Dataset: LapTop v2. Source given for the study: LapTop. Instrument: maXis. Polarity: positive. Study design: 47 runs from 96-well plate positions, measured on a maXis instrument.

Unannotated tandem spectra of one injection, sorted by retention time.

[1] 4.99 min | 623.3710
{105.0691, 14%}
{119.0859, 22%}
{123.0367, 16%}
{123.0781, 31%}
{125.0952, 17%}
{147.0798, 17%}
{149.0932, 20%}
{167.1032, 16%}
{171.1011, 28%}
{175.1117, 17%}
{183.1030, 18%}
{191.0702, 17%}
{209.0775, 39%}
{211.0972, 38%}
{223.0945, 16%}
{223.1169, 14%}
{227.1252, 54%}
{263.1223, 16%}
{269.1855, 20%}
{277.1805, 17%}
{279.1578, 14%}
{287.1556, 16%}
{294.1987, 16%}
{317.1713, 20%}
{378.2260, 13%}
{399.1617, 14%}
{404.2528, 14%}
{422.2649, 16%}
{433.1753, 15%}
{435.2013, 100%}
{436.2033, 35%}
{437.2101, 69%}
{437.2583, 16%}
{605.3229, 15%}
{620.3705, 37%}
{621.3914, 84%}

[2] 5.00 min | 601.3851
{95.0851, 23%}
{105.0333, 14%}
{123.0801, 19%}
{125.0966, 46%}
{151.1087, 14%}
{153.0920, 19%}
{171.1019, 58%}
{172.1048, 15%}
{187.0958, 14%}
{193.1192, 14%}
{221.1273, 13%}
{225.1144, 15%}
{227.1284, 100%}
{228.1291, 12%}
{245.1155, 12%}
{245.1416, 18%}
{249.1490, 12%}
{287.1188, 13%}
{379.2209, 16%}
{395.2170, 14%}
{396.2082, 12%}
{397.2261, 27%}
{398.2372, 12%}
{409.2165, 12%}
{410.2173, 13%}
{411.2169, 15%}
{413.2198, 75%}
{414.2166, 19%}
{415.2265, 25%}
{417.2234, 23%}
{487.3133, 12%}
{565.3066, 16%}
{583.3130, 37%}
{584.3037, 22%}
{598.3238, 54%}
{599.3365, 72%}

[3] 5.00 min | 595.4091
{125.0975, 17%}
{135.0783, 11%}
{163.1137, 9%}
{171.1027, 8%}
{172.1082, 8%}
{183.1002, 10%}
{194.1140, 8%}
{211.0950, 34%}
{213.0953, 9%}
{223.1327, 8%}
{227.1274, 18%}
{245.1378, 7%}
{249.1455, 8%}
{257.1385, 9%}
{261.1511, 8%}
{279.1153, 7%}
{293.1559, 8%}
{297.1514, 8%}
{335.1760, 7%}
{351.2104, 11%}
{363.2135, 7%}
{367.1943, 7%}
{377.1963, 9%}
{379.2068, 13%}
{387.2353, 20%}
{407.2457, 13%}
{409.2194, 100%}
{410.2199, 23%}
{415.2248, 8%}
{437.2157, 32%}
{438.2153, 14%}
{439.2309, 17%}
{495.2534, 10%}
{519.2787, 8%}
{592.4207, 15%}
{593.3278, 40%}

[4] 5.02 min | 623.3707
{109.0648, 20%}
{119.0859, 24%}
{121.1011, 20%}
{123.0823, 23%}
{131.0864, 33%}
{135.0791, 17%}
{137.1012, 18%}
{139.0837, 22%}
{142.0835, 21%}
{147.1281, 17%}
{159.0790, 23%}
{171.1031, 18%}
{193.1264, 27%}
{209.0772, 51%}
{210.0787, 22%}
{211.0925, 23%}
{223.0963, 22%}
{227.1341, 22%}
{249.1086, 22%}
{277.1776, 23%}
{291.1913, 19%}
{333.2093, 20%}
{349.1958, 18%}
{419.2765, 17%}
{433.1817, 19%}
{435.2002, 100%}
{436.2076, 31%}
{437.2157, 74%}
{475.2822, 18%}
{602.3641, 17%}
{603.3757, 22%}
{607.3550, 19%}
{620.3884, 43%}
{621.3135, 65%}
{621.3743, 48%}
{623.3734, 43%}

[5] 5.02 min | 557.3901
{108.0894, 48%}
{109.0628, 36%}
{117.0701, 35%}
{119.0854, 65%}
{125.0615, 40%}
{144.0927, 45%}
{145.1018, 100%}
{147.1133, 46%}
{161.0985, 38%}
{163.1165, 41%}
{165.1292, 35%}
{171.1005, 88%}
{179.1081, 41%}
{184.1215, 40%}
{189.0885, 40%}
{200.0872, 37%}
{227.1310, 77%}
{277.1764, 46%}
{291.1869, 41%}
{293.2036, 44%}
{301.0750, 38%}
{317.1785, 37%}
{359.1830, 47%}
{375.2055, 35%}
{401.2311, 34%}
{403.2422, 39%}
{435.2027, 46%}
{443.2231, 36%}
{461.2887, 38%}
{463.2702, 50%}
{495.2214, 50%}
{496.2702, 39%}
{541.3177, 38%}
{555.2440, 47%}
{555.3060, 40%}
{557.3917, 39%}

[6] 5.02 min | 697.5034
{105.0668, 39%}
{121.0995, 53%}
{141.1220, 52%}
{143.0871, 45%}
{157.1008, 51%}
{167.1083, 48%}
{173.0940, 44%}
{181.0798, 44%}
{184.0736, 42%}
{191.1104, 52%}
{209.1235, 53%}
{223.1419, 48%}
{226.1465, 44%}
{241.1633, 45%}
{249.1838, 41%}
{273.1510, 38%}
{282.2703, 39%}
{291.2169, 44%}
{305.2163, 43%}
{390.2312, 48%}
{439.2932, 45%}
{487.2679, 38%}
{491.3100, 48%}
{509.3249, 100%}
{510.3194, 44%}
{511.3426, 47%}
{527.2659, 38%}
{537.3593, 55%}
{545.3311, 40%}
{579.3068, 44%}
{679.4079, 47%}
{683.3544, 40%}
{693.4672, 41%}
{694.4022, 38%}
{694.4417, 94%}
{695.4039, 100%}

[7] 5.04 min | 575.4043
{97.1005, 16%}
{107.0877, 29%}
{109.1013, 13%}
{121.0998, 13%}
{125.0962, 35%}
{131.0829, 15%}
{151.0732, 15%}
{153.0898, 18%}
{171.1018, 58%}
{172.1058, 14%}
{193.1164, 18%}
{211.1331, 17%}
{227.1279, 100%}
{228.1299, 18%}
{229.1425, 15%}
{245.1383, 45%}
{247.1319, 18%}
{249.1461, 14%}
{267.1608, 15%}
{293.2079, 14%}
{361.2012, 19%}
{363.2115, 30%}
{369.2279, 40%}
{370.2332, 13%}
{387.2398, 49%}
{388.2403, 21%}
{397.2240, 14%}
{399.2307, 14%}
{403.2300, 13%}
{415.2323, 28%}
{416.2333, 19%}
{461.2528, 17%}
{539.3179, 14%}
{540.3151, 16%}
{557.3344, 27%}
{573.3261, 25%}

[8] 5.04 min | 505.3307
{96.0840, 4%}
{106.0723, 6%}
{107.0826, 6%}
{109.0657, 9%}
{111.0821, 6%}
{133.1024, 6%}
{135.1324, 5%}
{145.1032, 8%}
{147.1256, 5%}
{149.0993, 7%}
{152.0861, 6%}
{153.0922, 6%}
{189.1297, 5%}
{193.1472, 6%}
{195.1005, 6%}
{267.1513, 7%}
{273.1673, 5%}
{277.1784, 8%}
{317.1722, 100%}
{317.2145, 8%}
{318.1752, 36%}
{319.1813, 5%}
{320.1986, 5%}
{361.2299, 5%}
{374.2878, 4%}
{375.2078, 7%}
{441.2940, 4%}
{444.2850, 6%}
{445.2774, 5%}
{446.3033, 6%}
{447.2648, 5%}
{485.3222, 6%}
{488.3405, 8%}
{489.3658, 5%}
{502.3164, 5%}
{503.3302, 64%}

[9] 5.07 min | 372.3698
{64.8942, 5%}
{87.0371, 6%}
{105.0700, 6%}
{107.0462, 5%}
{119.0881, 6%}
{122.1060, 5%}
{123.0439, 9%}
{123.1454, 5%}
{124.1382, 7%}
{125.0994, 5%}
{125.1349, 8%}
{127.0066, 7%}
{135.9589, 5%}
{142.0709, 5%}
{144.0497, 6%}
{151.0390, 12%}
{151.0727, 8%}
{158.0774, 7%}
{163.0766, 6%}
{165.0863, 7%}
{171.0983, 6%}
{171.9917, 5%}
{185.0320, 6%}
{191.0939, 5%}
{191.1379, 6%}
{194.1241, 6%}
{197.1279, 8%}
{202.1599, 10%}
{203.0062, 5%}
{223.0710, 6%}
{227.1404, 6%}
{249.1587, 6%}
{268.2635, 100%}
{269.2658, 41%}
{270.2600, 7%}
{303.0870, 6%}

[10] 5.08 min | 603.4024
{97.1016, 11%}
{98.1056, 3%}
{107.0852, 13%}
{108.0892, 3%}
{109.1014, 2%}
{111.0807, 2%}
{117.0699, 3%}
{123.0796, 2%}
{125.0956, 44%}
{126.0997, 3%}
{135.0800, 6%}
{153.0906, 23%}
{154.0948, 3%}
{171.1015, 53%}
{172.1042, 7%}
{189.1144, 3%}
{227.1279, 100%}
{228.1313, 19%}
{229.1310, 2%}
{245.1381, 16%}
{305.1733, 4%}
{323.1859, 3%}
{379.2101, 11%}
{397.2219, 50%}
{398.2281, 11%}
{399.2254, 2%}
{415.2330, 41%}
{416.2354, 10%}
{417.2357, 2%}
{549.3057, 7%}
{550.3083, 3%}
{567.3147, 9%}
{568.3172, 5%}
{585.3268, 10%}
{586.3313, 3%}
{601.3705, 5%}

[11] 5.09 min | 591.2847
{99.0459, 16%}
{119.0534, 21%}
{129.0692, 26%}
{135.0815, 18%}
{137.0600, 100%}
{143.0830, 17%}
{160.0564, 22%}
{161.0628, 19%}
{163.0790, 23%}
{174.0685, 30%}
{175.0735, 23%}
{177.0922, 19%}
{185.0968, 18%}
{189.0913, 50%}
{189.1104, 24%}
{190.0226, 17%}
{191.1035, 22%}
{193.0819, 16%}
{193.1185, 15%}
{203.1056, 46%}
{205.0463, 40%}
{227.1263, 36%}
{247.0633, 23%}
{267.1089, 16%}
{291.1615, 18%}
{295.1259, 16%}
{319.1523, 20%}
{337.2335, 16%}
{401.2230, 20%}
{403.2513, 19%}
{405.2239, 23%}
{477.2542, 15%}
{531.3403, 27%}
{573.3198, 17%}
{589.3509, 47%}
{589.4118, 66%}

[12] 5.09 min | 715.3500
{107.0866, 5%}
{109.0632, 3%}
{115.0561, 4%}
{117.0338, 14%}
{122.0375, 5%}
{123.0769, 5%}
{129.0738, 3%}
{137.0588, 18%}
{137.0904, 4%}
{145.0283, 59%}
{146.0327, 6%}
{149.0602, 6%}
{149.0907, 4%}
{151.0773, 9%}
{157.0638, 5%}
{163.1101, 5%}
{175.0807, 3%}
{177.0543, 100%}
{178.0578, 10%}
{179.0595, 4%}
{187.0772, 5%}
{191.1091, 3%}
{203.1078, 8%}
{205.0500, 3%}
{207.1351, 3%}
{213.1119, 3%}
{247.0619, 4%}
{247.0893, 3%}
{255.1422, 4%}
{295.1313, 4%}
{311.0941, 4%}
{327.1566, 4%}
{353.1026, 3%}
{423.2832, 3%}
{461.2292, 3%}
{712.4520, 3%}

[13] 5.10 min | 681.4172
{107.0831, 26%}
{109.0646, 47%}
{121.0645, 26%}
{125.0960, 36%}
{135.1185, 22%}
{145.1030, 28%}
{151.0712, 21%}
{153.1299, 31%}
{173.1331, 25%}
{177.0569, 40%}
{184.0696, 100%}
{187.1096, 27%}
{191.1089, 37%}
{194.1046, 22%}
{195.0968, 26%}
{201.1179, 22%}
{203.1043, 24%}
{211.0934, 43%}
{245.1338, 23%}
{249.1523, 25%}
{267.1198, 28%}
{332.1862, 22%}
{333.1625, 22%}
{393.1839, 23%}
{397.2158, 28%}
{419.2056, 23%}
{433.2589, 27%}
{437.2113, 24%}
{455.2251, 34%}
{493.2446, 50%}
{493.3284, 22%}
{495.2541, 24%}
{641.2672, 24%}
{678.3466, 22%}
{678.4228, 23%}
{679.4003, 83%}

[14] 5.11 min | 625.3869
{97.0996, 7%}
{107.0881, 11%}
{123.1144, 5%}
{125.0956, 22%}
{153.0957, 6%}
{158.1023, 5%}
{171.0993, 28%}
{181.1298, 6%}
{183.0967, 5%}
{183.1038, 5%}
{185.0972, 5%}
{189.1157, 6%}
{191.1406, 5%}
{211.0939, 42%}
{212.0990, 9%}
{227.1292, 19%}
{228.1274, 5%}
{245.1442, 5%}
{249.1156, 9%}
{267.1139, 5%}
{275.1651, 5%}
{277.1685, 5%}
{335.1810, 5%}
{369.1810, 5%}
{389.2365, 5%}
{415.2291, 15%}
{423.1948, 6%}
{437.2152, 100%}
{438.2146, 41%}
{438.2933, 5%}
{439.2188, 5%}
{452.2367, 5%}
{456.2414, 5%}
{622.4006, 6%}
{623.3506, 7%}
{623.4055, 5%}

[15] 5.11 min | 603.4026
{97.1018, 10%}
{98.1034, 4%}
{107.0872, 8%}
{109.1004, 7%}
{125.0967, 46%}
{133.1029, 4%}
{135.0811, 11%}
{141.0913, 6%}
{153.0909, 23%}
{154.0964, 4%}
{165.1246, 5%}
{171.1019, 52%}
{172.1059, 4%}
{189.1116, 5%}
{227.1289, 100%}
{228.1310, 26%}
{245.1384, 13%}
{277.1782, 7%}
{305.1732, 7%}
{306.1826, 5%}
{333.1639, 5%}
{351.2113, 4%}
{375.1933, 5%}
{379.2118, 15%}
{397.2235, 44%}
{398.2257, 15%}
{399.2227, 8%}
{415.2318, 53%}
{416.2344, 15%}
{549.3072, 9%}
{567.3146, 13%}
{568.3231, 5%}
{585.3235, 11%}
{586.3295, 6%}
{600.3534, 4%}
{601.3642, 17%}

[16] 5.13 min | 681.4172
{99.0448, 18%}
{107.0865, 21%}
{111.0798, 18%}
{119.0869, 17%}
{123.0524, 15%}
{123.0761, 17%}
{123.1160, 17%}
{125.0984, 34%}
{149.0975, 18%}
{153.1266, 17%}
{157.0963, 21%}
{163.1089, 31%}
{171.1040, 23%}
{184.0738, 61%}
{191.0988, 25%}
{207.1362, 22%}
{211.0899, 25%}
{211.1283, 16%}
{223.0946, 15%}
{227.1270, 24%}
{249.1147, 15%}
{267.1174, 69%}
{283.1511, 15%}
{289.1742, 19%}
{293.1703, 17%}
{301.1506, 17%}
{305.1333, 17%}
{351.2757, 14%}
{397.2224, 17%}
{437.2145, 39%}
{493.2413, 100%}
{494.2396, 42%}
{495.2612, 19%}
{495.3048, 15%}
{679.3668, 35%}
{679.4050, 47%}

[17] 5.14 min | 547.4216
{123.1188, 16%}
{149.1009, 12%}
{151.1117, 11%}
{153.0944, 13%}
{179.0677, 12%}
{187.1464, 15%}
{193.1270, 12%}
{207.0986, 11%}
{233.1009, 11%}
{233.1222, 14%}
{251.1188, 11%}
{251.1645, 11%}
{261.1101, 11%}
{263.1320, 12%}
{273.1860, 15%}
{279.1610, 19%}
{293.1698, 12%}
{293.2126, 11%}
{322.1837, 12%}
{323.1767, 13%}
{345.2013, 12%}
{363.2143, 17%}
{373.2174, 12%}
{375.2089, 12%}
{429.2586, 14%}
{431.2678, 21%}
{432.2776, 12%}
{433.2502, 12%}
{435.2775, 13%}
{447.2690, 20%}
{504.1464, 13%}
{527.3318, 15%}
{528.3419, 11%}
{529.3498, 19%}
{543.2797, 11%}
{545.3464, 100%}

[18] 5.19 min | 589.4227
{105.0673, 27%}
{121.1010, 27%}
{123.0407, 28%}
{125.0942, 32%}
{131.0822, 28%}
{147.0776, 27%}
{149.0971, 24%}
{159.1095, 30%}
{167.0676, 23%}
{171.1029, 65%}
{185.1178, 52%}
{193.1137, 25%}
{213.1170, 28%}
{227.1302, 49%}
{237.1079, 25%}
{239.1716, 29%}
{241.1436, 45%}
{245.1403, 45%}
{261.1484, 26%}
{265.1407, 25%}
{267.1617, 45%}
{291.1848, 37%}
{293.2110, 24%}
{295.2025, 24%}
{363.2166, 27%}
{365.2202, 31%}
{369.2491, 29%}
{383.2397, 38%}
{391.1906, 24%}
{401.2602, 36%}
{417.1817, 27%}
{433.2573, 49%}
{561.3459, 25%}
{571.3406, 25%}
{586.3802, 25%}
{587.3889, 100%}

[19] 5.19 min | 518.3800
{104.1068, 20%}
{119.0847, 18%}
{125.0007, 36%}
{137.0908, 25%}
{145.1012, 22%}
{159.0794, 25%}
{166.0654, 31%}
{184.0729, 100%}
{185.0748, 16%}
{191.1022, 42%}
{227.1829, 17%}
{249.1462, 16%}
{253.1584, 24%}
{263.1668, 21%}
{277.1759, 17%}
{309.1728, 18%}
{317.1739, 24%}
{319.1922, 17%}
{331.1913, 18%}
{345.2050, 20%}
{361.1954, 18%}
{375.1989, 21%}
{381.2029, 16%}
{401.1946, 18%}
{403.2471, 35%}
{417.2598, 20%}
{419.2526, 28%}
{420.2416, 28%}
{433.2539, 18%}
{459.2698, 23%}
{461.2833, 37%}
{473.2837, 17%}
{500.2914, 22%}
{500.3212, 20%}
{501.3182, 24%}
{516.2964, 33%}

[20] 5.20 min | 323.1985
{105.0703, 46%}
{107.0486, 46%}
{115.0565, 46%}
{117.0703, 18%}
{128.0605, 18%}
{129.0669, 48%}
{131.0476, 29%}
{132.0555, 18%}
{133.0658, 53%}
{141.0705, 19%}
{143.0831, 16%}
{144.0567, 19%}
{145.0696, 34%}
{147.0824, 24%}
{151.0791, 37%}
{153.0708, 17%}
{158.0735, 21%}
{159.0792, 21%}
{160.0547, 18%}
{161.0614, 100%}
{162.0680, 16%}
{171.0795, 20%}
{176.0823, 52%}
{177.0902, 19%}
{179.0865, 22%}
{188.0798, 16%}
{189.0912, 17%}
{190.1013, 21%}
{191.0921, 17%}
{193.0632, 18%}
{197.0976, 20%}
{206.0753, 18%}
{223.1169, 21%}
{243.1062, 17%}
{265.1215, 16%}
{267.0982, 23%}

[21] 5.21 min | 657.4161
{107.0862, 18%}
{109.0265, 26%}
{123.0786, 15%}
{125.0960, 56%}
{133.1004, 21%}
{135.0812, 21%}
{153.0891, 21%}
{161.0963, 16%}
{171.1007, 80%}
{172.0912, 15%}
{172.1066, 19%}
{175.1234, 14%}
{184.0761, 17%}
{193.1226, 15%}
{215.1333, 16%}
{227.1287, 100%}
{228.1355, 42%}
{239.1055, 16%}
{239.1455, 17%}
{255.1646, 15%}
{323.2048, 14%}
{331.1902, 15%}
{365.2354, 14%}
{373.2662, 17%}
{397.2220, 48%}
{400.2060, 15%}
{415.2332, 25%}
{439.2294, 14%}
{445.2419, 14%}
{451.2314, 21%}
{469.2474, 69%}
{470.2434, 15%}
{479.2236, 14%}
{639.3329, 35%}
{655.3480, 14%}
{655.3824, 18%}

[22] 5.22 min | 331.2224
{56.9140, 87%}
{81.0263, 71%}
{91.0537, 83%}
{93.0693, 62%}
{105.0712, 68%}
{107.0505, 63%}
{108.0817, 76%}
{115.0563, 81%}
{116.0610, 60%}
{123.0816, 100%}
{129.0718, 70%}
{131.8495, 62%}
{139.0839, 68%}
{142.0735, 59%}
{145.0397, 78%}
{162.0374, 76%}
{163.1175, 81%}
{167.0701, 65%}
{169.0241, 63%}
{171.1142, 73%}
{174.0951, 60%}
{176.1418, 81%}
{179.0015, 60%}
{196.1132, 94%}
{199.0706, 73%}
{201.1268, 63%}
{201.1550, 71%}
{206.0923, 63%}
{206.1637, 60%}
{241.1483, 65%}
{243.0636, 67%}
{247.1199, 67%}
{247.2075, 71%}
{264.0849, 67%}
{314.0483, 89%}
{329.1730, 67%}

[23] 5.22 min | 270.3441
{83.0562, 9%}
{107.0834, 8%}
{116.0622, 12%}
{118.0184, 10%}
{119.0861, 8%}
{120.0799, 9%}
{123.0992, 11%}
{126.1605, 8%}
{130.0859, 18%}
{132.9911, 9%}
{138.9831, 11%}
{142.0759, 9%}
{145.0972, 11%}
{147.0078, 8%}
{156.1807, 8%}
{158.1898, 100%}
{159.1908, 13%}
{161.0870, 10%}
{171.0752, 9%}
{174.1266, 14%}
{176.8795, 10%}
{182.9419, 9%}
{183.0683, 13%}
{202.1207, 8%}
{209.1593, 9%}
{210.1602, 9%}
{212.1800, 8%}
{213.1196, 8%}
{214.0844, 10%}
{239.0992, 8%}

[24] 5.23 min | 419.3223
{67.9114, 42%}
{97.1022, 37%}
{105.0711, 48%}
{107.0896, 49%}
{109.0368, 37%}
{109.0659, 36%}
{111.0749, 38%}
{123.0827, 56%}
{126.0622, 34%}
{138.1030, 34%}
{145.1012, 54%}
{149.0934, 38%}
{155.0842, 71%}
{161.0971, 34%}
{162.0817, 52%}
{163.1089, 58%}
{171.0258, 33%}
{187.1209, 35%}
{189.1338, 38%}
{193.0813, 34%}
{197.8715, 36%}
{201.1319, 36%}
{233.1165, 36%}
{249.1466, 34%}
{250.1457, 45%}
{251.1213, 58%}
{265.1394, 38%}
{273.0496, 34%}
{273.1843, 36%}
{303.1636, 36%}
{347.1536, 34%}
{372.2907, 34%}
{394.4503, 38%}
{401.2609, 52%}
{402.2655, 45%}
{417.2604, 100%}

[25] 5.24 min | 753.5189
{105.0679, 57%}
{107.0867, 57%}
{119.0842, 53%}
{121.1031, 61%}
{125.0979, 64%}
{135.0448, 56%}
{135.1137, 51%}
{149.0973, 74%}
{151.0730, 46%}
{171.1040, 70%}
{175.1159, 56%}
{193.1178, 83%}
{195.0976, 53%}
{200.1156, 59%}
{207.1005, 52%}
{213.1109, 46%}
{227.1261, 89%}
{270.3062, 50%}
{291.1543, 58%}
{291.1918, 61%}
{353.2316, 83%}
{367.2145, 62%}
{381.2326, 52%}
{415.2477, 56%}
{423.1980, 81%}
{457.2268, 56%}
{461.2596, 48%}
{565.3336, 62%}
{566.3269, 52%}
{578.3290, 64%}
{579.3466, 83%}
{749.4612, 60%}
{750.4743, 78%}
{751.4230, 95%}
{751.4541, 100%}
{751.4720, 62%}

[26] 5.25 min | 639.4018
{97.1003, 28%}
{106.0322, 25%}
{119.0840, 29%}
{121.0623, 33%}
{125.0983, 24%}
{147.1184, 30%}
{149.1296, 32%}
{183.0993, 23%}
{193.1218, 44%}
{209.1337, 27%}
{211.0945, 68%}
{225.1040, 56%}
{225.1155, 22%}
{227.1277, 36%}
{241.1428, 22%}
{245.1400, 28%}
{263.1624, 26%}
{265.1826, 23%}
{267.1505, 24%}
{277.1819, 26%}
{293.1646, 24%}
{321.1709, 23%}
{335.1866, 28%}
{338.2849, 23%}
{407.3734, 24%}
{411.2345, 27%}
{437.2152, 37%}
{439.2245, 22%}
{451.2313, 100%}
{452.2573, 26%}
{527.3116, 21%}
{636.3398, 22%}
{636.3877, 50%}
{637.3138, 22%}
{637.3638, 43%}
{637.3751, 50%}

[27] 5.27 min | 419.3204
{95.0885, 30%}
{105.0696, 29%}
{107.9698, 28%}
{122.0867, 28%}
{124.9969, 33%}
{132.0548, 28%}
{136.0628, 29%}
{146.1118, 34%}
{153.0254, 32%}
{153.1632, 36%}
{161.1068, 29%}
{165.0632, 29%}
{187.1096, 30%}
{225.8174, 32%}
{228.1272, 34%}
{229.1285, 28%}
{250.7807, 28%}
{251.1296, 34%}
{263.1306, 32%}
{269.1266, 31%}
{270.1551, 31%}
{274.1408, 28%}
{275.1954, 29%}
{275.2218, 28%}
{287.1486, 29%}
{288.3292, 29%}
{291.1861, 31%}
{307.9039, 28%}
{309.1683, 28%}
{318.1876, 37%}
{329.1523, 31%}
{333.1727, 32%}
{359.2268, 28%}
{381.2642, 29%}
{401.2625, 53%}
{417.2628, 100%}

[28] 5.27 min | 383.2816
{63.9508, 10%}
{91.8644, 10%}
{99.0735, 10%}
{107.0831, 11%}
{119.0815, 16%}
{122.0971, 11%}
{128.0613, 11%}
{135.0768, 11%}
{137.0647, 11%}
{142.0779, 11%}
{148.1210, 11%}
{149.0936, 11%}
{153.1312, 10%}
{155.0846, 10%}
{160.9730, 10%}
{164.0734, 11%}
{165.0917, 100%}
{177.0876, 12%}
{178.1345, 11%}
{183.1033, 12%}
{193.1208, 18%}
{200.8105, 12%}
{201.1150, 10%}
{202.0947, 11%}
{204.1153, 10%}
{215.1093, 12%}
{229.0382, 11%}
{242.1709, 10%}
{253.1734, 11%}
{259.7493, 11%}
{265.2067, 17%}
{283.1594, 12%}
{303.2390, 11%}
{367.2042, 11%}
{368.2032, 11%}
{381.2397, 18%}

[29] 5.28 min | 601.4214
{123.1187, 38%}
{135.0780, 47%}
{147.0765, 40%}
{149.0955, 36%}
{171.1027, 43%}
{179.1072, 39%}
{227.1301, 85%}
{249.1526, 59%}
{253.1459, 65%}
{261.1112, 45%}
{287.2430, 41%}
{291.1555, 36%}
{291.1937, 42%}
{318.2159, 40%}
{349.1953, 39%}
{363.2444, 40%}
{371.1778, 37%}
{387.2523, 35%}
{395.2493, 35%}
{401.2562, 58%}
{415.2158, 48%}
{485.2823, 44%}
{487.3017, 37%}
{488.3056, 49%}
{489.2481, 54%}
{499.3160, 38%}
{500.3082, 44%}
{505.3021, 41%}
{517.2751, 35%}
{543.3241, 44%}
{545.3518, 38%}
{559.3505, 44%}
{583.3221, 36%}
{597.3107, 38%}
{598.3549, 39%}
{599.3539, 100%}

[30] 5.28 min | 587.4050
{109.0635, 27%}
{109.1034, 34%}
{121.0637, 40%}
{124.0903, 30%}
{125.0995, 34%}
{153.0894, 38%}
{161.0959, 37%}
{171.1064, 87%}
{179.1049, 30%}
{201.0931, 32%}
{205.1384, 29%}
{213.1136, 40%}
{219.1028, 28%}
{227.1247, 79%}
{229.1435, 33%}
{249.1509, 40%}
{267.1675, 33%}
{291.1810, 28%}
{295.1492, 29%}
{331.1938, 28%}
{335.2180, 35%}
{349.1936, 30%}
{375.2178, 36%}
{383.2126, 40%}
{399.2389, 44%}
{401.2245, 38%}
{409.1510, 30%}
{419.2380, 34%}
{487.2622, 32%}
{501.4038, 34%}
{517.3356, 28%}
{542.3209, 36%}
{571.3339, 30%}
{584.3067, 33%}
{585.1937, 30%}
{585.3494, 100%}

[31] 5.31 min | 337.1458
{100.9870, 32%}
{105.0350, 100%}
{106.0382, 36%}
{107.0874, 39%}
{108.0423, 35%}
{120.0776, 41%}
{121.0202, 37%}
{141.0536, 39%}
{145.1058, 35%}
{147.1145, 39%}
{147.9884, 40%}
{148.1140, 36%}
{149.0578, 50%}
{150.0622, 61%}
{160.9899, 48%}
{161.9937, 70%}
{162.0600, 44%}
{163.1047, 34%}
{164.8745, 34%}
{165.0201, 39%}
{167.0160, 33%}
{172.1013, 43%}
{176.1105, 40%}
{179.0839, 48%}
{181.1736, 40%}
{187.1017, 41%}
{189.1364, 33%}
{197.0108, 41%}
{207.1039, 35%}
{208.1727, 45%}
{211.0286, 35%}
{224.1297, 39%}
{233.0283, 37%}
{253.0378, 39%}
{293.2091, 43%}
{319.2461, 35%}

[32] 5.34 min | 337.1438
{93.0731, 88%}
{103.9195, 64%}
{105.0328, 55%}
{105.0741, 58%}
{106.0343, 61%}
{107.0462, 51%}
{116.0630, 54%}
{119.0534, 52%}
{127.0553, 70%}
{127.1114, 51%}
{136.0402, 54%}
{139.0392, 65%}
{149.0617, 100%}
{150.0563, 60%}
{153.0699, 55%}
{155.0890, 51%}
{159.0741, 95%}
{160.9912, 59%}
{161.9942, 59%}
{169.1007, 68%}
{171.1197, 56%}
{173.9611, 63%}
{177.1015, 54%}
{193.1501, 58%}
{195.1145, 51%}
{197.7986, 51%}
{201.1294, 51%}
{217.1179, 69%}
{224.1177, 64%}
{231.2588, 55%}
{237.8491, 51%}
{238.0883, 55%}
{257.0040, 51%}
{273.1938, 60%}
{290.1762, 52%}
{335.1980, 61%}

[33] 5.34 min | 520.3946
{50.0757, 2%}
{93.0731, 2%}
{98.9835, 3%}
{104.1082, 2%}
{105.0672, 2%}
{107.0847, 3%}
{124.9999, 17%}
{133.0972, 3%}
{135.1118, 2%}
{149.0614, 3%}
{157.1014, 3%}
{166.0620, 5%}
{167.1367, 2%}
{175.0758, 2%}
{184.0729, 100%}
{185.0746, 12%}
{195.1756, 2%}
{199.0900, 3%}
{203.1055, 3%}
{223.0889, 3%}
{226.1393, 2%}
{258.1026, 3%}
{275.1302, 3%}
{289.1927, 2%}
{291.1549, 3%}
{317.1296, 2%}
{337.1042, 7%}
{337.2713, 2%}
{375.2106, 3%}
{459.2582, 2%}
{475.0960, 2%}
{501.2676, 2%}
{503.3281, 3%}
{517.3155, 5%}
{517.3680, 3%}
{518.3096, 5%}

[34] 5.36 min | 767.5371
{115.0552, 18%}
{119.0845, 16%}
{121.0633, 17%}
{123.0804, 33%}
{125.0970, 56%}
{129.0729, 16%}
{150.1002, 19%}
{171.1031, 26%}
{172.1071, 19%}
{181.1254, 18%}
{184.0695, 18%}
{187.1140, 15%}
{203.1764, 17%}
{211.0937, 39%}
{227.1266, 56%}
{289.1711, 15%}
{317.2195, 17%}
{321.1686, 15%}
{333.1964, 20%}
{335.1614, 16%}
{351.1972, 16%}
{353.2259, 38%}
{354.2325, 16%}
{365.1934, 19%}
{381.1674, 16%}
{437.2107, 39%}
{438.2198, 31%}
{439.2595, 20%}
{491.3127, 15%}
{579.3488, 100%}
{580.3505, 38%}
{582.2991, 16%}
{763.3804, 17%}
{763.4385, 23%}
{765.4361, 40%}
{765.5326, 19%}

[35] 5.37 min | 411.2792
{93.0693, 40%}
{103.0557, 100%}
{107.0504, 47%}
{115.0562, 50%}
{119.0804, 40%}
{121.1061, 43%}
{122.0687, 44%}
{132.8881, 46%}
{135.0884, 44%}
{137.1022, 53%}
{151.1056, 44%}
{152.0997, 44%}
{161.0894, 45%}
{161.2055, 59%}
{175.1539, 41%}
{177.0856, 46%}
{179.0128, 54%}
{179.0998, 41%}
{181.0534, 46%}
{202.2025, 41%}
{203.1877, 46%}
{207.1039, 42%}
{211.0925, 53%}
{219.9901, 42%}
{221.1330, 66%}
{223.1305, 56%}
{241.1327, 54%}
{255.1010, 47%}
{257.1699, 43%}
{283.2068, 41%}
{299.1225, 42%}
{329.1385, 41%}
{339.9990, 51%}
{342.2026, 44%}
{380.2517, 42%}
{409.2302, 53%}

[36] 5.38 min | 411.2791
{91.0537, 57%}
{103.0558, 47%}
{105.0771, 63%}
{109.0646, 52%}
{116.0738, 64%}
{119.0839, 60%}
{121.0668, 62%}
{121.0996, 45%}
{123.0065, 48%}
{125.0995, 87%}
{133.0996, 82%}
{134.0322, 56%}
{139.0792, 80%}
{147.0800, 57%}
{147.1180, 100%}
{154.0483, 47%}
{159.1139, 47%}
{160.1293, 53%}
{168.0791, 65%}
{173.0837, 49%}
{189.1303, 48%}
{199.1097, 45%}
{205.1090, 49%}
{208.1527, 46%}
{221.0029, 55%}
{224.1417, 47%}
{225.1699, 46%}
{231.1532, 48%}
{251.1593, 54%}
{257.0711, 52%}
{259.1125, 52%}
{263.1291, 54%}
{271.0291, 45%}
{299.2533, 46%}
{364.2387, 55%}
{409.2255, 56%}

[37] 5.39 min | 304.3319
{66.9609, 13%}
{68.9526, 15%}
{91.0541, 62%}
{92.0801, 9%}
{94.0792, 12%}
{102.0188, 11%}
{103.0537, 10%}
{106.0713, 10%}
{106.0876, 14%}
{119.0861, 14%}
{129.0198, 10%}
{131.0766, 13%}
{132.0779, 16%}
{136.9323, 12%}
{145.8767, 9%}
{148.0777, 13%}
{154.0754, 12%}
{161.0970, 11%}
{164.1120, 13%}
{182.0978, 9%}
{183.1247, 13%}
{185.0782, 9%}
{191.1064, 10%}
{191.1518, 12%}
{195.9962, 9%}
{200.0311, 9%}
{203.1113, 9%}
{207.1154, 10%}
{212.2375, 100%}
{213.2412, 36%}
{213.8329, 13%}
{221.1537, 9%}
{228.1007, 11%}
{235.0636, 9%}
{268.2894, 10%}
{287.0852, 9%}

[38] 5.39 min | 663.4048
{125.0964, 22%}
{133.1007, 25%}
{143.0912, 19%}
{147.1172, 19%}
{171.1038, 19%}
{175.0724, 14%}
{175.1473, 15%}
{191.1025, 14%}
{195.0999, 18%}
{211.0921, 16%}
{218.1255, 13%}
{227.1285, 24%}
{231.0957, 19%}
{249.1098, 100%}
{250.1022, 22%}
{275.1995, 15%}
{276.1731, 14%}
{277.1806, 25%}
{293.1559, 15%}
{321.1790, 13%}
{333.1732, 18%}
{337.0956, 20%}
{365.1409, 14%}
{378.2329, 16%}
{402.2368, 13%}
{405.2225, 16%}
{419.2451, 13%}
{431.2163, 13%}
{435.2773, 13%}
{437.2119, 28%}
{445.2249, 14%}
{475.2277, 42%}
{476.2355, 27%}
{477.2266, 14%}
{660.3835, 18%}
{661.3928, 66%}

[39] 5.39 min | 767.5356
{119.0871, 38%}
{125.0578, 36%}
{125.0974, 27%}
{133.1063, 29%}
{149.0930, 32%}
{153.1306, 30%}
{161.0928, 28%}
{167.0700, 28%}
{207.1383, 27%}
{221.1405, 31%}
{227.1274, 44%}
{245.1309, 31%}
{267.1627, 33%}
{294.2179, 28%}
{295.2274, 28%}
{305.1437, 32%}
{335.2277, 30%}
{349.1890, 32%}
{353.2273, 52%}
{401.2387, 29%}
{403.2410, 32%}
{405.2935, 28%}
{407.2035, 28%}
{411.2440, 56%}
{413.2386, 29%}
{437.2175, 33%}
{455.2255, 28%}
{511.3410, 27%}
{569.2764, 29%}
{579.3487, 100%}
{580.3567, 46%}
{589.2958, 29%}
{749.4459, 30%}
{764.4142, 29%}
{765.4387, 54%}
{765.4508, 72%}

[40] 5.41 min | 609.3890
{109.0985, 62%}
{119.0883, 32%}
{125.0990, 41%}
{147.1219, 33%}
{149.0641, 43%}
{149.0954, 78%}
{159.1159, 43%}
{163.1112, 33%}
{175.0722, 33%}
{193.1221, 73%}
{211.0940, 57%}
{221.1111, 33%}
{222.0831, 37%}
{224.1160, 31%}
{227.1225, 42%}
{229.1260, 33%}
{249.1163, 53%}
{267.1614, 40%}
{277.2249, 31%}
{291.1890, 43%}
{338.1058, 35%}
{339.2624, 46%}
{346.1756, 32%}
{365.1422, 34%}
{387.2437, 43%}
{399.2322, 33%}
{401.2520, 42%}
{411.2336, 31%}
{421.2164, 92%}
{421.2971, 33%}
{422.2189, 30%}
{437.2181, 89%}
{606.3354, 41%}
{606.3676, 43%}
{606.4016, 38%}
{607.3531, 100%}
